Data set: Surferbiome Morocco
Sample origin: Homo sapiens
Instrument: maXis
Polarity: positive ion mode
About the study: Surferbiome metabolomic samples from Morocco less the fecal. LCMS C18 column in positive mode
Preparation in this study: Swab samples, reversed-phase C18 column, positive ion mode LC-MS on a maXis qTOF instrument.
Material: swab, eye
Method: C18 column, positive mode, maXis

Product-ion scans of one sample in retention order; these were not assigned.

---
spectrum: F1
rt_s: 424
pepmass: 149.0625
masses: [149.063, 105.036, 133.066, 81.068, 113.066, 108.056, 114.985, 144.907, 112.058]
heights: [100, 19, 9, 7, 7, 7, 6, 6, 2]

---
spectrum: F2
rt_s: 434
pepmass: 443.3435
masses: [443.341, 425.340, 441.335, 427.321, 427.357, 159.120, 227.148, 379.332, 173.135, 441.307, 426.346, 111.081, 424.382, 179.071, 415.357, 315.099, 408.337, 259.037, 179.147, 249.158, 292.204, 428.325, 111.122, 165.165, 428.331, 269.191, 181.105, 249.126, 293.208, 441.379, 202.174, 382.315, 188.134, 195.122, 245.235, 280.233]
heights: [100, 17, 13, 9, 9, 8, 8, 8, 8, 7, 7, 7, 7, 6, 6, 6, 6, 6, 6, 6, 5, 5, 5, 5, 5, 5, 5, 5, 5, 5, 5, 5, 5, 5, 5, 5]

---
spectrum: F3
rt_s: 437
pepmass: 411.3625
masses: [411.364, 393.354, 227.131, 394.352, 375.309, 392.342, 383.369, 172.117, 161.133, 157.104, 129.101, 191.146, 81.073, 93.069, 393.400, 78.985, 308.257, 136.124, 205.194, 409.246, 130.113, 195.124, 171.123, 230.198, 313.240, 197.140, 197.198, 351.310, 348.194, 395.459, 396.368, 235.150, 239.187, 303.310, 111.078, 111.126]
heights: [100, 62, 49, 44, 36, 35, 32, 29, 28, 24, 24, 24, 23, 23, 23, 23, 23, 23, 22, 22, 22, 22, 21, 21, 21, 21, 21, 21, 21, 21, 21, 20, 20, 20, 20, 20]

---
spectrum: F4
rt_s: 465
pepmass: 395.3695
masses: [395.371, 135.121, 143.090, 159.121, 147.119, 97.103, 393.343, 275.271, 163.150, 241.199, 81.072, 87.046, 123.118, 213.114, 117.077, 109.100, 129.079, 149.062, 185.124, 303.312, 377.347, 111.048, 235.135, 85.101, 202.937, 213.169, 217.196, 95.050, 98.064, 105.071, 173.133, 374.209, 221.235, 194.835, 137.135, 195.119]
heights: [100, 16, 16, 16, 15, 14, 14, 14, 13, 12, 11, 11, 11, 11, 11, 10, 10, 10, 10, 10, 10, 10, 10, 9, 9, 9, 9, 9, 9, 9, 9, 9, 9, 9, 9, 9]

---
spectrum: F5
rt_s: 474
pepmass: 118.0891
masses: [118.088, 103.818]
heights: [100, 7]

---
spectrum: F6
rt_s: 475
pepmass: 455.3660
masses: [455.363, 395.330, 437.343, 173.135, 123.117, 319.235, 396.346, 199.141, 137.135, 121.104, 178.129, 161.098, 217.087, 149.136, 439.357, 127.918, 229.198, 174.148, 156.111, 191.180, 326.292, 145.108, 95.091, 225.168, 435.318, 221.186, 438.349, 205.158, 96.094, 107.085, 183.111, 453.296, 141.099, 317.256, 318.965, 412.259]
heights: [100, 40, 40, 38, 34, 33, 32, 31, 28, 27, 27, 26, 26, 25, 24, 23, 22, 22, 21, 21, 21, 20, 20, 19, 19, 19, 19, 19, 18, 18, 18, 18, 18, 17, 17, 17]

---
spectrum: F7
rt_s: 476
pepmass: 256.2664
masses: [256.266, 85.104, 163.079, 238.256, 149.064, 211.203, 145.122, 139.116, 237.160, 232.148, 97.104, 197.187, 169.014, 239.107, 133.089, 153.147, 191.152, 103.077, 183.173, 155.917, 157.121, 239.152, 173.991, 109.100, 210.764, 117.107, 171.173, 225.765, 98.068, 111.122, 118.096, 240.166, 245.039, 111.077, 221.189]
heights: [100, 14, 10, 8, 7, 6, 6, 5, 5, 5, 5, 5, 5, 5, 5, 5, 5, 5, 4, 4, 4, 4, 4, 4, 4, 4, 4, 4, 3, 3, 3, 3, 3, 3, 3]

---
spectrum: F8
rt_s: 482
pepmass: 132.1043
masses: [132.105, 86.099, 111.023, 109.021, 101.011, 120.025, 116.972, 100.017, 114.966, 121.966, 112.026, 124.968, 80.955]
heights: [100, 67, 20, 13, 11, 10, 9, 9, 8, 8, 7, 6, 3]

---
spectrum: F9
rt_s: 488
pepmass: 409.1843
masses: [172.117, 204.089, 116.056, 393.349, 174.112, 407.349, 173.122, 117.057, 269.239, 379.944, 143.087, 252.188, 108.096, 109.104, 177.133, 165.985, 197.958, 205.091, 368.191, 97.105, 161.134, 207.215, 252.731, 313.060, 133.089, 230.195, 241.196, 92.938, 231.214, 135.084, 197.234, 253.202, 349.237, 389.315, 391.337, 131.106]
heights: [100, 29, 19, 13, 12, 12, 10, 10, 9, 9, 9, 8, 8, 8, 8, 8, 8, 8, 8, 8, 8, 8, 7, 7, 7, 7, 7, 7, 7, 7, 7, 7, 7, 6, 6, 6]

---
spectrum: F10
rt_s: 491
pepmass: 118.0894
masses: [118.089, 115.322]
heights: [100, 26]

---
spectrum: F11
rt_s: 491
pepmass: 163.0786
masses: [163.076, 105.036, 114.955]
heights: [100, 45, 25]

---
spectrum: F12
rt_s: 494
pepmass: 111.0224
masses: [100.016, 88.009, 87.009, 98.011, 109.019, 93.053, 101.011, 102.097]
heights: [100, 54, 54, 49, 46, 33, 22, 19]
